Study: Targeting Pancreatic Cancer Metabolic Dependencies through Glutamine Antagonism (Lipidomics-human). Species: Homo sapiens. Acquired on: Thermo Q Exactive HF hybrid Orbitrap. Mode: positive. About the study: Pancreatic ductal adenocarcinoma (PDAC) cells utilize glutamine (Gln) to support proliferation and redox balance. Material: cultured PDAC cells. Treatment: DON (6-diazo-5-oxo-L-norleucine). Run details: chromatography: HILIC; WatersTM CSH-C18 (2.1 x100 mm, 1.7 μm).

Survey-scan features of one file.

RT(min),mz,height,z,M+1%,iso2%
0.14,77.7672,5.9e4,-,-,-
0.14,77.7444,5.9e4,-,-,-
0.14,121.4933,4.4e4,-,-,-
0.14,77.7784,4.4e4,-,-,-
0.14,77.7333,4.4e4,-,-,-
0.14,121.4706,4.0e4,-,-,-
0.14,121.4724,3.3e4,-,-,-
0.14,121.4497,3.2e4,-,-,-
0.14,121.5158,3.2e4,-,-,-
0.14,121.5374,3.1e4,-,-,-
0.14,485.9864,2.7e4,-,-,-
0.16,96.0449,2.0e5,-,-,-
0.16,116.0708,1.6e5,-,-,-
0.16,136.0482,1.3e5,-,-,-
0.16,114.0882,1.2e5,-,-,-
0.16,115.0634,9.0e4,-,-,-
0.16,151.0325,4.4e4,-,-,-
0.16,121.5147,4.3e4,-,-,-
0.16,121.4700,3.9e4,-,-,-
0.16,610.1827,3.6e4,-,-,-
0.16,77.7670,3.5e4,-,-,-
0.16,77.7440,3.1e4,-,-,-
0.19,165.1123,3.8e4,-,-,-
0.19,130.1332,3.2e4,-,-,-
0.19,183.0047,2.8e4,-,-,-
0.19,140.1070,2.5e4,-,-,-
0.22,112.0622,3.7e4,-,-,-
0.22,168.1231,2.8e4,-,-,-
0.24,100.0762,1.7e5,-,-,-
0.24,111.0557,1.0e5,-,-,-
0.24,186.1854,6.3e4,-,-,-
0.24,167.0130,4.9e4,-,-,-
0.24,89.0716,2.7e4,-,-,-
0.27,123.0555,1.2e5,-,-,-
0.27,114.0451,6.7e4,-,-,-
0.27,107.0707,3.1e4,-,-,-
0.29,86.0607,1.1e5,-,-,-
0.29,136.0217,7.3e4,-,-,-
0.31,163.1329,1.5e5,1,7,-
0.31,102.0918,1.0e5,-,-,-
0.31,135.1017,5.5e4,-,-,-
0.31,89.0604,5.1e4,-,-,-
0.31,364.2686,2.9e4,-,-,-
0.33,170.0965,2.7e4,-,-,-
0.36,136.9499,3.2e4,-,-,-
0.36,347.2421,3.1e4,-,-,-
0.40,121.4712,2.4e4,-,-,-
0.45,121.5171,2.6e4,-,-,-
0.47,186.9441,3.7e4,-,-,-
0.47,173.0810,3.0e4,-,-,-
0.49,112.0509,1.2e5,-,-,-
0.51,217.1074,7.3e4,1,12,-
0.51,212.0384,2.5e4,-,-,-
0.54,121.4731,2.4e4,-,-,-
0.56,234.9177,3.4e4,-,-,-
0.58,127.0729,4.9e4,-,-,-
0.60,202.9216,7.2e4,-,-,-
0.69,121.5177,2.5e4,-,-,-
0.76,137.0823,2.3e4,-,-,-
0.78,140.0819,3.5e4,-,-,-
0.83,226.1800,3.2e4,-,-,-
0.87,114.0450,2.6e4,-,-,-
0.92,96.9578,3.5e4,-,-,-
0.92,261.1207,3.4e4,-,-,-
0.96,121.5149,2.7e4,-,-,-
0.98,199.0754,5.1e4,1,15,-
0.98,212.1496,3.0e4,-,-,-
1.01,155.1543,1.4e5,-,-,-
1.01,145.0134,3.4e4,-,-,-
1.01,206.0248,2.5e4,-,-,-
1.07,141.0510,4.0e4,-,-,-
1.14,212.0330,2.6e4,-,-,-
1.17,144.9503,3.6e4,-,-,-
1.17,190.0504,2.7e4,-,-,-
1.19,203.9557,2.8e4,-,-,-
1.30,204.2264,3.0e4,-,-,-
1.32,103.9558,7.9e4,-,-,-
1.37,235.9129,1.0e5,-,-,-
1.37,85.0767,8.8e4,-,-,-
1.39,98.0718,1.7e5,-,-,-
1.39,112.0873,1.3e5,-,-,-
1.39,97.0766,1.2e5,-,-,-
1.39,122.0716,7.3e4,-,-,-
1.39,137.0822,5.4e4,-,-,-
1.39,165.1137,4.2e4,-,-,-
1.39,212.0405,2.7e4,-,-,-
1.39,121.5140,2.6e4,-,-,-
1.39,167.0930,2.5e4,-,-,-
1.44,121.4712,2.4e4,-,-,-
1.46,162.9292,5.8e4,-,-,-
1.46,212.1514,3.2e4,-,-,-
1.46,177.1123,2.4e4,-,-,-
1.51,125.1075,1.1e5,-,-,-
1.56,121.9582,1.2e5,-,-,-
1.60,122.0066,2.3e4,-,-,-
1.65,139.1231,4.7e4,-,-,-
1.69,125.0381,3.9e4,-,-,-
1.72,144.9277,8.9e4,-,-,-
1.72,125.9537,3.4e4,-,-,-
1.72,121.5154,2.7e4,-,-,-
1.74,81.0454,7.3e4,-,-,-
1.74,140.0819,5.3e4,-,-,-
1.74,129.1388,5.2e4,-,-,-
1.74,84.0563,4.4e4,-,-,-
1.74,126.0664,4.4e4,-,-,-
1.74,137.0823,4.3e4,-,-,-
1.74,145.0134,3.4e4,-,-,-
1.74,136.0870,2.9e4,-,-,-
1.74,154.0975,2.6e4,-,-,-
1.74,163.0980,2.3e4,-,-,-
1.74,121.4717,2.3e4,-,-,-
1.74,123.0668,2.3e4,-,-,-
1.76,164.9814,1.8e5,-,-,-
1.76,77.7671,2.3e4,-,-,-
1.78,123.9550,5.2e4,1,14,-
1.83,94.0657,1.0e5,-,-,-
1.83,124.0414,3.0e4,-,-,-
1.85,99.0922,9.6e4,-,-,-
1.88,147.9838,4.3e4,-,-,-
1.90,233.9148,1.2e5,-,-,-
1.90,121.4703,2.5e4,-,-,-
1.94,145.0140,3.4e4,-,-,-
1.97,73.0768,4.9e4,-,-,-
1.99,166.9802,1.0e5,-,-,-
1.99,215.2230,4.7e4,-,-,-
1.99,105.9540,3.2e4,-,-,-
2.01,144.9504,3.8e4,-,-,-
2.17,121.4716,2.7e4,-,-,-
2.19,144.9510,3.1e4,-,-,-
2.22,193.0948,3.8e4,1,18,-
2.24,250.0507,1.9e5,-,-,-
2.24,284.1964,4.7e4,-,-,-
2.26,172.1162,5.3e4,-,-,-
2.26,145.0130,2.7e4,-,-,-
2.28,240.1422,5.6e4,-,-,-
2.31,194.0845,1.4e5,-,-,-
2.31,212.1512,5.9e4,-,-,-
2.31,212.0399,5.7e4,-,-,-
2.31,547.4710,4.5e4,-,-,-
2.31,766.5587,3.6e4,-,-,-
2.31,792.5713,3.4e4,-,-,-
2.33,605.5501,1.8e5,1,47,-
2.33,904.5890,8.4e4,-,-,-
2.33,337.2733,5.7e4,-,-,-
2.33,882.6049,5.6e4,1,52,-
2.33,838.5581,3.3e4,-,-,-
2.33,400.2435,3.0e4,-,-,-
2.33,341.3044,2.9e4,-,-,-
2.33,775.5477,2.8e4,-,-,-
2.35,627.5337,1.7e5,1,36,-
2.35,648.6280,9.9e4,-,-,-
2.35,610.5394,9.4e4,1,53,-
2.35,790.5564,8.5e4,1,53,-
2.35,625.5179,6.9e4,-,-,-
2.35,540.5354,4.4e4,-,-,-
2.35,810.6809,3.1e4,-,-,-
2.35,650.6437,3.1e4,-,-,-
2.38,575.5022,1.7e5,1,33,-
2.38,612.5554,1.3e5,1,41,-
2.38,520.5080,1.1e5,1,44,-
2.38,369.3516,1.1e5,-,-,-
2.38,638.5705,9.1e4,-,-,-
2.38,285.2419,8.7e4,-,-,-
2.38,549.4869,8.4e4,1,30,-
2.38,241.1544,4.1e4,-,-,-
2.38,764.5419,3.6e4,-,-,-
2.41,762.5269,1.5e5,-,-,-
2.41,355.2263,1.1e5,-,-,-
2.41,621.3091,1.1e5,-,-,-
2.41,584.5235,1.1e5,-,-,-
2.41,77.7658,1.0e5,-,-,-
2.41,441.7873,9.6e4,-,-,-
2.41,376.3129,9.1e4,2,49,-
2.41,788.5423,9.1e4,-,-,-
2.41,880.5891,8.7e4,1,48,-
2.41,646.6125,7.2e4,-,-,-
2.41,630.6175,5.8e4,-,-,-
2.41,601.3820,4.9e4,-,-,-
2.41,568.4563,4.4e4,-,-,-
2.43,812.6146,1.9e5,-,-,-
2.43,489.2260,1.6e5,-,-,-
2.43,783.5711,1.6e5,-,-,-
2.43,504.3230,1.4e5,-,-,-
2.43,680.4787,1.3e5,-,-,-
2.43,768.5534,1.3e5,-,-,-
2.43,540.4609,1.3e5,-,-,-
2.43,638.3350,1.2e5,-,-,-
2.43,780.5523,1.1e5,-,-,-
2.43,820.6203,1.1e5,1,56,-
2.43,510.4872,1.1e5,1,40,-
2.43,371.1006,1.0e5,-,-,-
2.43,568.4924,9.0e4,-,-,-
2.43,705.5892,8.9e4,-,-,-
2.43,702.5420,8.6e4,-,-,-
2.43,540.4249,8.5e4,-,-,-
2.43,594.5811,7.9e4,-,-,-
2.43,503.8862,7.9e4,-,-,-
2.43,730.5737,7.2e4,-,-,-
2.43,740.5204,6.7e4,-,-,-
2.43,536.5026,6.1e4,-,-,-
2.43,700.5705,6.0e4,-,-,-
2.43,749.5305,5.6e4,-,-,-
2.43,815.6981,5.3e4,-,-,-
2.43,682.3616,4.8e4,-,-,-
2.43,121.5261,4.6e4,-,-,-
2.47,637.3038,1.9e5,1,32,-
2.47,792.5882,1.7e5,1,64,-
2.47,520.3678,1.7e5,1,47,-
2.47,294.8608,1.5e5,-,-,-
2.47,774.5995,1.5e5,1,69,-
2.47,766.5367,1.5e5,-,-,-
2.47,742.5732,1.2e5,-,-,-
2.47,357.2138,1.0e5,-,-,-
2.47,800.6144,9.6e4,-,-,-
2.47,496.3771,9.1e4,-,-,-
2.47,429.3719,8.9e4,-,-,-
2.47,834.5989,8.8e4,1,59,-
2.47,802.6661,8.2e4,1,47,-
2.47,806.5682,8.2e4,-,-,-
2.47,706.5730,7.9e4,-,-,-
2.47,130.0580,7.0e4,-,-,-
2.47,836.6164,6.4e4,1,77,-
2.47,336.2599,5.6e4,-,-,-
2.47,385.3304,5.0e4,-,-,-
2.47,461.4092,4.8e4,-,-,-
2.47,393.2971,4.7e4,-,-,-
2.47,77.7557,4.1e4,-,-,-
2.49,77.7436,2.0e5,-,-,-
2.49,121.5148,1.9e5,-,-,-
2.49,371.1886,1.6e5,-,-,-
2.49,800.6508,1.4e5,-,-,-
2.49,468.4403,1.1e5,-,-,-
2.49,465.4411,9.2e4,-,-,-
2.49,506.2529,8.8e4,-,-,-
2.49,688.4890,8.2e4,-,-,-
2.49,704.5565,6.6e4,-,-,-
2.49,674.5097,6.4e4,-,-,-
2.49,732.9106,6.2e4,-,-,-
2.49,463.4250,5.5e4,-,-,-
2.49,676.4905,5.1e4,-,-,-
2.49,554.1751,4.8e4,-,-,-
2.49,786.9979,3.8e4,-,-,-
2.49,758.9481,3.7e4,-,-,-
2.52,272.6874,1.6e5,-,-,-
2.52,398.3048,1.4e5,-,-,-
2.52,690.5057,1.2e5,-,-,-
2.52,771.6072,1.2e5,-,-,-
2.52,402.3359,1.0e5,-,-,-
2.52,766.5731,9.6e4,-,-,-
2.52,822.6355,9.2e4,-,-,-
2.52,71.0862,9.0e4,-,-,-
2.52,832.5820,8.6e4,1,53,-
2.52,752.5579,8.1e4,-,-,-
2.52,369.2994,7.9e4,-,-,-
2.52,445.3203,7.4e4,-,-,-
2.52,290.1888,6.4e4,-,-,-
2.52,760.9644,5.9e4,-,-,-
2.52,732.2015,5.5e4,-,-,-
2.55,745.5565,2.0e5,-,-,-
2.55,384.2525,1.4e5,-,-,-
2.55,121.5377,1.4e5,-,-,-
2.55,336.3253,1.3e5,-,-,-
2.55,121.4493,1.3e5,-,-,-
2.55,550.2323,1.2e5,-,-,-
2.55,724.5269,1.0e5,-,-,-
2.55,544.3671,1.0e5,-,-,-
2.55,194.1432,1.0e5,-,-,-
2.55,340.3569,9.8e4,-,-,-
2.55,71.0855,9.3e4,-,-,-
2.55,386.3411,9.1e4,-,-,-
2.55,742.5376,8.8e4,-,-,-
2.55,350.2059,8.8e4,-,-,-
2.55,490.2299,8.1e4,-,-,-
2.55,692.5214,8.0e4,-,-,-
2.55,754.5352,7.8e4,-,-,-
2.55,440.3571,7.4e4,-,-,-
2.55,818.6045,7.3e4,1,56,-
2.55,376.3203,7.2e4,-,-,-
2.55,77.7724,6.5e4,-,-,-
2.55,283.1747,6.2e4,-,-,-
2.57,409.3781,2.0e5,1,33,-
2.57,384.7717,2.0e5,2,57,-
2.57,177.1274,1.9e5,-,-,-
2.57,174.0857,1.9e5,-,-,-
2.57,296.2945,1.9e5,-,-,-
2.57,297.0822,1.8e5,-,-,-
2.57,371.1844,1.7e5,-,-,-
2.57,775.6384,1.3e5,-,-,-
2.57,811.6023,1.2e5,-,-,-
2.57,352.2629,1.2e5,-,-,-
2.57,387.3097,1.2e5,-,-,-
2.57,339.2316,1.1e5,-,-,-
2.57,451.3889,1.1e5,-,-,-
2.57,565.3143,1.0e5,-,-,-
2.57,466.1749,1.0e5,-,-,-
2.57,813.6174,1.0e5,-,-,-
2.57,750.5422,9.9e4,1,61,-
2.57,313.2366,9.7e4,-,-,-
2.57,375.3097,8.5e4,-,-,-
2.57,426.2995,8.3e4,-,-,-
2.57,748.5272,8.0e4,-,-,-
2.57,341.3160,8.0e4,-,-,-
2.57,355.0693,7.7e4,-,-,-
2.57,77.7773,7.1e4,-,-,-
2.57,252.6720,7.0e4,-,-,-
2.57,389.1109,6.6e4,-,-,-
2.57,338.2300,6.2e4,-,-,-
2.57,449.1483,6.1e4,-,-,-
2.57,224.0630,5.9e4,-,-,-
2.57,446.3155,5.9e4,-,-,-
2.57,707.5755,5.0e4,-,-,-
2.60,256.8501,2.0e5,-,-,-
2.60,279.1588,1.9e5,-,-,-
2.60,77.7781,1.7e5,-,-,-
2.60,214.1589,1.6e5,-,-,-
2.60,701.5576,1.6e5,-,-,-
2.60,485.9772,1.4e5,-,-,-
2.60,382.3097,1.4e5,-,-,-
2.60,813.6824,1.3e5,1,60,-
2.60,694.5637,1.3e5,-,-,-
2.60,375.2425,1.1e5,-,-,-
2.60,429.2896,1.1e5,-,-,-
2.60,307.1902,1.0e5,-,-,-
2.60,324.2893,9.8e4,-,-,-
2.60,399.3575,9.2e4,-,-,-
2.60,362.1592,8.4e4,-,-,-
2.60,343.2950,8.2e4,-,-,-
2.60,337.2155,8.2e4,-,-,-
2.60,421.3163,8.0e4,-,-,-
2.60,484.3835,7.1e4,-,-,-
2.60,343.1986,7.1e4,-,-,-
2.60,329.0047,6.0e4,-,-,-
2.60,77.7893,5.8e4,-,-,-
2.60,749.6172,5.8e4,-,-,-
2.60,340.3204,5.7e4,-,-,-
2.63,158.0962,1.6e5,-,-,-
2.63,294.2789,1.5e5,-,-,-
2.63,346.2734,1.5e5,-,-,-
2.63,121.4477,1.3e5,-,-,-
2.63,193.1385,1.3e5,-,-,-
2.63,144.0807,1.3e5,-,-,-
2.63,430.2844,1.2e5,-,-,-
2.63,358.3097,1.1e5,-,-,-
2.63,199.9655,1.0e5,-,-,-
2.63,322.0773,9.0e4,-,-,-
2.63,486.1535,7.8e4,-,-,-
2.63,251.1713,7.7e4,-,-,-
2.63,271.2264,6.4e4,-,-,-
2.66,174.1690,1.9e5,-,-,-
2.66,299.2579,1.7e5,-,-,-
2.66,349.2268,1.5e5,-,-,-
2.66,368.1534,1.3e5,-,-,-
2.66,326.2109,1.3e5,-,-,-
2.66,121.4490,1.3e5,-,-,-
2.66,221.1171,1.2e5,-,-,-
2.66,281.2472,1.2e5,-,-,-
2.66,342.3000,1.1e5,-,-,-
2.66,103.0546,9.2e4,-,-,-
2.66,283.1609,9.2e4,-,-,-
2.66,77.7216,8.5e4,-,-,-
2.66,364.2840,8.5e4,-,-,-
2.66,380.1157,7.7e4,-,-,-
2.66,299.3136,7.7e4,-,-,-
2.66,121.5045,7.6e4,-,-,-
2.66,341.2873,7.2e4,-,-,-
2.66,412.1795,6.9e4,-,-,-
2.66,121.4272,5.8e4,-,-,-
2.69,249.1119,2.0e5,-,-,-
2.69,121.4930,2.0e5,-,-,-
2.69,149.0559,1.7e5,-,-,-
2.69,298.2739,1.7e5,-,-,-
2.69,98.9846,1.6e5,-,-,-
2.69,77.7332,1.5e5,-,-,-
2.69,292.2632,1.2e5,-,-,-
2.69,300.3827,1.2e5,-,-,-
2.69,322.2733,1.2e5,-,-,-
2.69,297.2423,1.1e5,-,-,-
2.69,293.2109,9.5e4,-,-,-
2.69,195.0652,9.5e4,-,-,-
2.69,811.6667,9.4e4,-,-,-
2.69,331.2473,8.8e4,-,-,-
2.69,228.2320,8.4e4,-,-,-
2.69,336.2317,8.3e4,-,-,-
2.69,123.1169,7.9e4,-,-,-
2.69,485.8027,7.4e4,-,-,-
2.69,291.2525,6.8e4,-,-,-
2.69,253.2161,6.1e4,-,-,-
2.69,396.3315,6.1e4,-,-,-
2.69,246.0980,6.1e4,-,-,-
2.69,328.4278,5.9e4,-,-,-
2.72,387.0416,2.0e5,-,-,-
2.72,286.2738,1.9e5,-,-,-
2.72,77.7785,1.8e5,-,-,-
2.72,312.2317,1.2e5,-,-,-
2.72,277.1796,1.2e5,-,-,-
2.72,209.1172,1.2e5,-,-,-
2.72,394.1466,1.1e5,-,-,-
2.72,331.1072,1.0e5,-,-,-
2.72,359.2111,1.0e5,-,-,-
2.72,200.1173,9.2e4,-,-,-
